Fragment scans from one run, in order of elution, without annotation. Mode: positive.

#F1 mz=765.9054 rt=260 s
126.020	13
148.003	4
319.245	3
337.256	8
338.253	4
355.262	11
356.271	3
462.266	11
463.273	3
480.276	100
481.185	2
481.280	30
482.279	10
498.287	21
499.289	6
500.289	2
520.171	4
520.269	49
521.274	12
522.269	4
536.230	7
554.244	2
643.238	2
661.247	3

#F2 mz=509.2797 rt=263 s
108.013	2
126.022	42
148.004	100
149.004	3
150.000	4
159.118	4
161.130	3
185.135	2
187.145	2
199.144	3
208.061	2
213.168	4
255.174	2
309.258	3
319.237	8
337.252	19
338.255	8
355.261	23
356.261	11
394.266	2
462.265	11
463.269	4
480.277	37
481.282	8
482.229	2
482.273	3
502.263	12
503.267	2

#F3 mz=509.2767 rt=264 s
126.023	46
128.016	3
148.004	100
149.008	4
149.135	3
149.998	6
159.113	4
161.129	3
173.135	2
199.151	3
201.165	3
209.134	3
211.146	3
227.142	2
241.152	3
319.239	9
320.249	3
337.249	23
338.248	4
355.262	30
356.270	6
462.272	10
463.254	5
480.279	31
481.277	9
482.278	4
502.256	12
503.242	3

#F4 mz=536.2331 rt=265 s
126.022	2
127.112	2
137.096	3
141.020	2
148.002	8
159.119	3
161.129	2
169.093	2
173.112	2
184.075	3
197.138	2
213.128	2
224.044	2
226.071	2
230.123	2
239.096	2
293.162	2
319.234	3
343.225	3
370.071	2
419.282	2
516.188	3
518.203	6
518.237	15
519.221	3
520.186	2
534.196	7
536.236	100

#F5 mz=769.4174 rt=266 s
126.023	10
148.002	11
337.213	3
337.249	6
355.258	6
356.260	2
462.255	6
480.138	2
480.275	49
481.278	24
482.278	7
498.285	11
499.255	3
499.297	5
502.261	2
515.317	5
520.271	100
521.130	2
521.271	30
522.276	13
536.236	6
537.254	2
542.241	3

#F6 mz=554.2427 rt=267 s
119.084	5
121.073	5
121.111	5
125.008	6
126.003	6
126.023	7
145.096	11
149.124	6
159.118	5
184.072	100
185.085	5
187.148	6
197.048	6
197.084	13
197.125	6
205.127	7
290.043	5
319.240	6
462.263	7
480.253	6
518.213	8
534.206	23
535.193	7
535.212	9
536.206	24
552.161	5
552.205	11
554.246	14

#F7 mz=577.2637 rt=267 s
184.072	4
237.111	2
518.226	3
524.215	2
536.093	2
536.236	67
537.140	2
537.238	18
538.228	9
554.076	2
554.245	100
555.156	3
555.249	31
556.254	14
557.254	2
572.254	3
577.269	5

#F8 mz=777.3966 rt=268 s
95.091	5
126.019	12
148.006	13
337.244	10
355.263	16
356.262	10
462.254	7
463.254	5
480.278	67
481.280	22
482.279	7
492.287	6
498.269	17
498.293	17
499.297	8
502.273	5
515.309	9
520.181	7
520.271	100
521.281	28
522.245	9
536.224	6
542.182	7
542.250	46
543.255	14
544.250	6
554.228	5
646.339	8

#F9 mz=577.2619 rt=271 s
184.068	6
203.997	3
518.226	4
519.218	2
536.149	5
536.234	65
537.177	4
537.235	18
538.244	7
554.123	5
554.242	100
555.141	2
555.253	20
556.241	8
557.244	4
559.260	2
572.244	3
575.140	2
575.332	5

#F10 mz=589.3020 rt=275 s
137.013	5
168.108	6
175.121	5
181.013	7
184.073	30
185.068	7
199.017	8
215.099	6
218.162	5
235.087	7
324.175	5
366.148	7
395.250	6
413.196	6
413.265	69
414.264	30
415.208	8
509.293	6
511.288	6
534.199	9
552.204	6
553.232	5
554.293	9
568.259	8
571.287	15
572.316	6
587.301	8
589.304	100

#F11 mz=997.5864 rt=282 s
339.267	2
462.266	51
463.269	14
464.280	100
465.285	27
466.283	7
480.276	17
481.281	6
482.290	14
483.293	4
498.288	7
500.303	3

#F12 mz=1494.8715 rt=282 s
462.267	37
463.268	7
464.281	100
465.216	4
465.282	23
466.301	6
480.276	30
481.276	11
482.285	70
483.237	5
483.295	16
484.291	8
498.287	30
499.294	16
500.226	4
500.300	46
501.307	14
520.263	4
522.275	5
979.577	6
995.582	14
996.577	17
997.435	8
997.595	56
998.590	20
999.470	6
999.603	34
1000.625	13

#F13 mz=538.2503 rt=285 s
104.114	9
105.067	5
107.085	11
109.058	5
121.065	5
143.086	6
147.077	8
159.121	11
171.110	10
173.133	9
184.068	10
191.135	6
211.151	6
214.170	5
223.144	5
229.152	6
229.193	5
245.140	7
249.126	5
257.155	5
355.251	5
360.245	5
361.222	10
520.226	9
521.240	8
536.132	6
536.236	100
538.250	60

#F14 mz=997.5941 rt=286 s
126.023	14
187.101	6
337.246	12
355.265	6
356.269	6
462.267	66
463.218	8
463.270	36
463.949	6
464.280	100
465.280	46
466.278	14
480.180	6
480.273	84
481.258	13
481.284	23
482.290	17
483.273	8
486.255	7
498.291	18
499.299	8
500.304	6
520.290	5
536.226	7
542.239	13
544.266	7
552.221	6
554.245	5

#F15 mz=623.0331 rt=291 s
125.992	5
274.935	4
287.946	5
289.942	6
290.931	4
291.941	5
331.951	13
349.964	4
351.959	7
353.953	5
354.943	4
373.958	5
391.967	4
393.968	21
395.964	5
413.974	14
415.975	16
445.326	4
455.987	21
457.981	5
475.991	23
477.991	39
478.987	4
540.008	100
541.008	12
558.015	32
559.020	4
623.033	83

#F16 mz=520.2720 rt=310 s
104.103	7
121.107	6
123.076	10
131.085	9
135.080	7
148.004	100
149.998	9
151.112	5
154.111	5
157.103	8
159.115	10
175.152	8
182.103	5
184.073	22
185.135	13
187.152	10
213.163	12
235.141	11
241.050	9
288.211	8
295.143	5
325.216	6
343.223	9
395.278	6
396.275	5
448.199	6
503.230	5
520.265	33

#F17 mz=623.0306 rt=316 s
125.992	5
269.936	6
287.951	5
289.940	9
291.934	5
329.958	5
331.953	11
333.951	5
351.958	10
353.948	5
373.966	7
377.279	5
393.969	23
395.288	21
396.286	5
413.307	5
413.979	17
415.973	17
455.986	18
457.982	8
475.995	23
477.987	43
478.979	5
540.006	100
541.003	13
558.019	30
559.018	6
623.032	100

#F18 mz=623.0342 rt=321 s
125.989	4
204.972	5
269.936	5
287.943	5
289.944	8
290.927	7
291.937	4
309.959	4
329.959	5
331.955	15
351.961	10
352.950	5
353.958	5
373.968	4
393.967	29
395.965	5
413.976	16
415.971	13
416.958	5
455.988	24
457.987	7
475.995	27
477.989	42
478.984	7
540.006	100
541.008	15
558.017	36
623.032	95

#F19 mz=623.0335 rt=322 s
125.988	4
269.937	5
287.948	4
289.939	10
309.943	4
311.942	4
329.960	4
331.952	14
333.951	5
351.960	11
352.948	4
353.960	4
373.966	4
393.969	24
395.959	6
411.979	4
413.976	15
415.970	14
455.990	20
457.985	7
475.991	23
477.990	40
478.990	6
540.008	100
541.009	13
558.017	29
559.019	4
623.030	99

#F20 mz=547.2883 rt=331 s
104.105	4
143.087	4
151.100	4
159.109	4
176.148	4
184.071	14
187.150	4
199.024	13
200.030	4
215.175	5
217.034	13
253.207	4
353.241	4
354.231	5
355.254	4
371.183	12
371.252	100
372.259	20
373.241	4
387.214	4
411.219	4
468.226	5
469.271	5
485.230	5
487.288	4
511.298	4
545.315	6
547.289	7

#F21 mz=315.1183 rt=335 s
121.028	4
149.024	4
167.021	5
184.073	3
259.055	4
270.089	16
283.043	4
297.073	14
298.082	80
299.051	4
299.087	19
300.081	3
313.105	100
315.117	39

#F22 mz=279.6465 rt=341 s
98.969	6
104.105	4
121.107	4
125.002	31
137.000	4
149.013	8
167.022	4
180.954	8
181.021	25
184.072	100
185.080	6
190.036	4
190.963	7
198.968	8
210.063	5
210.094	4
210.960	4
216.953	8
216.979	14
228.971	11
232.981	3
240.064	7
240.099	57
241.104	10
244.025	3
257.103	4
258.039	5
258.115	5

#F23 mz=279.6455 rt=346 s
104.107	23
109.100	2
112.988	9
125.000	13
131.002	9
149.012	16
154.934	3
163.016	3
167.023	10
172.949	5
180.956	3
181.028	7
184.073	100
185.075	6
186.077	3
190.964	13
198.966	6
210.963	4
216.975	23
224.105	3
228.941	3
228.978	22
240.101	17
244.026	8
246.990	6
254.995	5
258.035	7
273.006	4

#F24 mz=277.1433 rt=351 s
95.084	2
112.989	4
124.992	2
128.063	5
129.074	3
131.054	2
141.068	10
145.065	5
146.991	2
149.017	3
155.029	2
155.054	3
157.062	5
184.074	6
185.059	32
186.056	4
190.965	4
203.071	100
204.040	2
204.070	11
216.977	3
219.061	3
221.069	3
244.030	3

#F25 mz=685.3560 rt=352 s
184.072	3
199.022	3
491.308	61
492.313	20
493.316	5
509.181	2
509.321	100
510.324	30
511.324	6
622.028	2
667.337	3

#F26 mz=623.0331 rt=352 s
125.992	4
184.072	6
204.975	5
267.942	5
269.942	5
287.949	4
289.941	9
290.923	7
311.946	6
331.953	11
351.959	9
353.954	5
354.939	4
373.962	6
393.973	23
395.958	6
413.973	15
415.971	17
455.985	20
457.976	6
475.994	24
477.986	40
478.967	4
478.989	4
540.007	100
541.010	10
558.018	30
623.033	90

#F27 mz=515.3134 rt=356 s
104.107	31
146.982	11
313.272	14
415.220	2
459.246	100
460.252	7
478.324	4

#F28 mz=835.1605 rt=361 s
346.050	4
355.055	9
364.060	29
365.063	3
373.066	17
374.071	2
509.086	100
509.587	59
510.091	19
510.591	5
511.085	3
512.095	5
518.091	40
518.594	24
519.097	8
527.098	2
529.601	4
530.102	3

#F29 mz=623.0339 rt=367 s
125.989	5
184.073	71
289.945	6
290.931	4
291.929	6
299.122	35
300.127	5
327.075	33
328.080	8
331.955	15
333.948	6
349.057	8
351.958	6
353.959	8
371.973	6
393.968	26
413.976	14
415.969	17
416.956	4
455.991	21
457.986	7
475.990	19
477.989	34
540.007	100
541.017	13
558.014	29
559.023	5
623.032	87

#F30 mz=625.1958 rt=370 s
171.005	3
184.073	12
245.076	31
246.078	5
287.948	3
299.122	89
300.128	14
327.077	2
328.081	4
331.948	5
349.055	14
351.954	3
393.969	6
395.974	3
413.973	4
415.975	4
451.282	3
455.990	4
457.989	2
475.997	6
477.992	7
540.007	18
541.009	5
558.013	8
559.005	2
622.029	100
622.926	3
623.028	38

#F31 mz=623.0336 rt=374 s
184.072	8
247.936	5
265.943	5
287.945	5
288.920	4
289.947	5
299.126	12
327.077	7
329.959	7
331.950	13
349.061	6
351.954	8
373.968	9
393.970	21
395.970	7
411.995	5
413.979	18
415.965	12
455.935	5
455.981	17
457.989	11
475.992	21
477.989	36
540.008	100
541.003	10
558.013	32
559.024	7
623.030	88

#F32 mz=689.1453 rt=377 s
163.076	4
184.071	8
327.074	10
328.084	5
329.079	3
341.095	8
342.097	8
343.103	2
349.060	60
350.058	12
363.072	100
364.074	14
365.135	43
365.209	3
366.141	8
367.063	3
381.084	3
511.326	3

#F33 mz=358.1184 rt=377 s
124.994	4
152.060	21
153.071	7
163.072	4
163.092	4
165.069	12
166.076	21
167.082	15
171.079	5
183.219	4
185.100	4
210.073	4
218.111	4
228.097	4
229.044	12
233.030	12
243.122	6
244.106	4
247.049	25
251.042	7
265.057	13
266.067	5
272.997	4
327.076	19
328.082	6
341.033	5
341.087	100
342.093	20

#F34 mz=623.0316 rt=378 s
184.074	25
269.940	7
274.927	4
287.952	4
289.940	5
299.127	4
299.168	4
309.950	6
327.079	10
331.947	10
351.958	8
353.954	4
373.967	5
391.978	4
393.972	22
413.974	13
415.975	15
455.984	20
457.974	6
475.922	4
475.989	17
477.991	36
478.984	7
540.006	100
541.014	12
558.014	24
559.023	4
623.032	79

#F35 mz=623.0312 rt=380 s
149.023	7
184.071	29
269.937	6
289.940	12
290.932	6
291.933	7
297.240	7
299.118	8
301.141	21
327.074	34
328.075	7
331.952	13
351.959	13
353.956	6
393.970	24
395.965	6
413.971	19
415.972	18
455.986	19
457.983	7
475.990	23
477.988	36
478.997	6
539.920	9
540.007	98
541.016	13
558.019	37
623.032	100

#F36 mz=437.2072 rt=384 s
149.024	7
186.007	8
195.012	49
204.016	16
223.044	15
241.001	36
251.073	11
253.073	5
259.011	10
261.040	6
271.085	20
279.049	10
283.085	14
297.064	100
298.065	11
315.074	36
316.077	5
335.114	5
353.125	42
354.123	5
371.006	19
371.136	9
389.013	9
409.189	31
410.192	7
427.069	18
427.199	7
428.072	6

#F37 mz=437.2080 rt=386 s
160.988	9
167.053	8
184.053	9
184.076	18
186.005	8
195.013	37
215.026	7
223.040	8
241.004	46
261.043	11
271.080	23
279.052	15
280.060	7
283.083	32
297.060	100
298.074	11
301.137	13
315.077	23
353.125	38
354.125	7
371.006	18
371.132	8
389.024	10
408.175	7
409.188	24
427.070	11
427.176	8
428.071	7

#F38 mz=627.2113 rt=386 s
184.075	2
301.139	100
302.144	20
349.058	14
350.062	2

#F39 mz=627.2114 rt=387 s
301.139	100
302.142	18
303.144	2
349.057	15
350.062	3

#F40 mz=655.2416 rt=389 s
184.075	8
266.958	2
301.140	100
302.145	19
327.074	14
377.089	24
378.089	4
479.314	27
480.318	12
481.319	2

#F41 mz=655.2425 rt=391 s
184.074	11
266.959	2
297.072	3
301.140	100
302.139	13
303.144	3
327.082	30
328.077	3
331.228	2
342.168	2
375.256	5
377.084	38
378.094	7
379.104	2
477.292	3
479.314	11
480.313	8
481.319	3
482.372	3

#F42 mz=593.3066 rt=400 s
184.072	2
245.078	6
301.139	48
302.143	8
303.139	2
315.155	100
316.160	18
317.161	2

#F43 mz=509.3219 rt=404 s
104.105	9
109.103	6
124.997	7
150.037	7
184.074	49
184.113	7
184.203	6
185.105	10
207.069	6
229.000	6
229.087	8
231.144	9
291.219	6
327.068	6
330.002	7
339.288	11
361.209	7
441.241	6
450.303	6
491.317	21
493.322	8
509.322	100

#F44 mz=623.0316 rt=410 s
125.991	5
149.021	15
184.074	10
204.970	11
289.943	6
290.929	6
292.924	6
301.139	87
327.078	85
328.074	17
331.953	13
349.059	12
351.957	8
353.948	6
393.968	27
411.977	7
413.976	17
415.969	16
455.986	26
457.960	7
457.990	7
475.992	27
477.987	45
478.973	5
540.006	100
541.005	11
558.019	37
623.030	99

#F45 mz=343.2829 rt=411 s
153.073	5
171.077	2
184.070	9
228.096	3
229.102	4
233.033	13
234.032	2
251.047	4
264.267	11
265.261	2
301.087	3
301.142	26
302.141	6
327.077	100
328.079	25
329.067	3
341.215	2

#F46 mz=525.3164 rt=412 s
104.108	14
124.968	2
125.003	6
149.014	2
155.006	3
173.022	4
184.073	100
185.075	8
258.113	3
301.134	3
341.241	4
341.304	12
342.309	7
354.301	3
405.271	5
463.318	48
464.319	11
465.309	2
479.270	3
479.314	6
481.311	4
482.318	3
506.356	3
507.312	3
525.315	51

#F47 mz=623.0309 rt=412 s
149.023	11
184.072	10
287.943	6
289.932	7
291.938	6
301.138	81
311.942	7
327.077	89
328.080	20
329.948	5
331.955	10
333.949	9
349.060	16
351.948	6
353.958	8
393.967	25
394.959	6
413.973	17
415.972	20
455.985	22
457.982	10
475.996	20
477.987	44
478.988	6
540.005	92
540.997	9
558.015	39
623.029	100

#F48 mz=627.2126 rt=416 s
184.070	2
301.140	100
302.142	20
303.147	2
349.058	15
350.060	3

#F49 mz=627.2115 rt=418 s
301.139	100
302.143	17
349.058	17
350.047	3

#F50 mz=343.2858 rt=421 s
109.057	2
125.003	3
152.058	3
153.071	4
184.049	2
184.074	14
227.129	3
228.085	3
229.098	4
233.032	11
251.054	3
264.271	7
265.274	3
301.139	42
302.139	7
303.148	3
327.076	100
328.077	17
341.122	2
341.198	3
341.261	3

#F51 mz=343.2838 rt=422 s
152.062	3
153.070	2
169.065	2
184.029	2
184.075	13
233.027	7
234.038	4
251.045	3
264.272	10
265.270	4
301.139	40
302.134	3
327.076	100
328.078	15
341.275	4

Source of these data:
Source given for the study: animalia
Instrument: maXis
Preparation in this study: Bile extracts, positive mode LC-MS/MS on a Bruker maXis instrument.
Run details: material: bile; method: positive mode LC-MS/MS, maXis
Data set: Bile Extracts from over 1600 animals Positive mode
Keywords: Bile Acids, Animals, Bile Salts
